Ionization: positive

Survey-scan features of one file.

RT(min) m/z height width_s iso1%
16.39 517.451 1.4e1 10 -
16.40 592.586 5.0e1 7 57
16.40 662.671 3.4e1 6 -
16.40 621.608 3.0e1 4 -
16.40 507.474 1.4e1 5 -
16.41 660.653 4.1e1 17 -
16.41 610.639 3.7e1 6 -
16.41 694.707 2.3e1 5 -
16.41 186.990 1.3e1 6 -
16.41 466.429 1.0e1 7 -
16.41 552.558 4.3e1 3 -
16.41 136.024 3.4e1 15 -
16.41 259.171 3.4e1 3 -
16.41 498.496 1.7e1 6 -
16.41 113.017 1.2e1 11 -
16.42 338.345 4.8e1 4 -
16.42 581.597 2.6e1 6 -
16.42 273.171 2.6e1 3 -
16.42 633.609 2.2e1 5 -
16.42 105.957 2.0e1 11 -
16.42 626.210 1.9e1 4 -
16.43 644.628 2.9e1 4 -
16.43 591.563 2.8e1 4 -
16.43 788.602 1.2e1 4 -
16.43 699.677 1.1e1 3 -
16.44 604.587 4.2e1 14 -
16.44 648.656 3.9e1 6 -
16.44 590.574 3.9e1 7 -
16.44 496.480 2.8e1 3 -
16.44 678.672 2.2e1 6 -
16.44 149.030 1.8e1 7 -
16.44 686.662 1.7e1 4 -
16.45 609.613 2.5e1 3 -
16.45 716.708 1.7e1 5 -
16.45 532.501 1.4e1 5 -
16.46 631.604 2.1e1 4 -
16.46 551.541 2.0e1 3 -
16.46 170.098 1.8e1 3 -
16.46 559.503 1.6e1 7 -
16.46 670.641 1.5e1 7 -
16.46 507.459 1.2e1 2 -
16.46 580.595 4.3e1 4 -
16.46 554.568 3.9e1 7 -
16.46 536.528 3.1e1 7 -
16.46 588.561 2.8e1 10 -
16.46 570.485 1.8e1 4 -
16.46 102.075 1.4e1 6 -
16.47 660.634 3.6e1 3 -
16.47 139.990 2.6e1 13 -
16.47 690.700 2.4e1 7 -
16.47 553.549 2.3e1 7 -
16.47 623.626 2.3e1 5 -
16.47 698.661 1.6e1 5 59
16.48 582.600 4.4e1 11 -
16.48 625.203 4.1e1 7 -
16.48 676.680 3.2e1 5 -
16.48 186.983 9.1e0 5 -
16.49 613.189 4.1e1 9 -
16.49 636.648 3.6e1 4 -
16.49 650.662 3.0e1 5 -
16.49 537.514 2.3e1 7 -
16.49 615.551 2.0e1 3 -
16.49 498.510 1.9e1 10 -
16.49 102.093 1.5e1 4 -
16.50 594.600 4.6e1 4 -
16.50 552.559 4.6e1 10 -
16.50 662.666 3.3e1 10 -
16.50 510.502 2.9e1 4 -
16.50 563.541 2.3e1 6 -
16.50 140.998 2.2e1 12 -
16.50 702.705 1.8e1 4 -
16.50 688.674 1.8e1 7 -
16.50 517.466 1.1e1 4 -
16.51 576.560 4.3e1 5 -
16.51 554.575 3.7e1 6 -
16.51 551.529 2.5e1 4 -
16.51 640.199 1.9e1 4 -
16.51 656.605 1.8e1 5 -
16.51 673.634 1.6e1 3 -
16.51 703.696 1.3e1 6 -
16.52 626.200 3.2e1 4 -
16.52 607.590 2.6e1 11 -
16.52 586.535 1.9e1 6 -
16.52 645.625 1.3e1 7 -
16.52 149.935 9.1e0 6 -
16.52 324.336 5.3e1 3 -
16.52 672.649 2.0e1 6 -
16.52 700.667 1.4e1 5 -
16.53 592.588 5.1e1 6 -
16.53 606.604 4.8e1 12 -
16.53 538.534 4.5e1 11 -
16.53 602.568 2.9e1 8 -
16.53 674.661 2.6e1 6 -
16.53 535.506 2.2e1 9 -
16.53 557.470 1.3e1 6 -
16.54 548.533 2.7e1 7 -
16.54 635.647 2.4e1 3 -
16.54 649.641 2.0e1 8 -
16.54 569.581 1.7e1 8 -
16.54 506.470 1.3e1 4 -
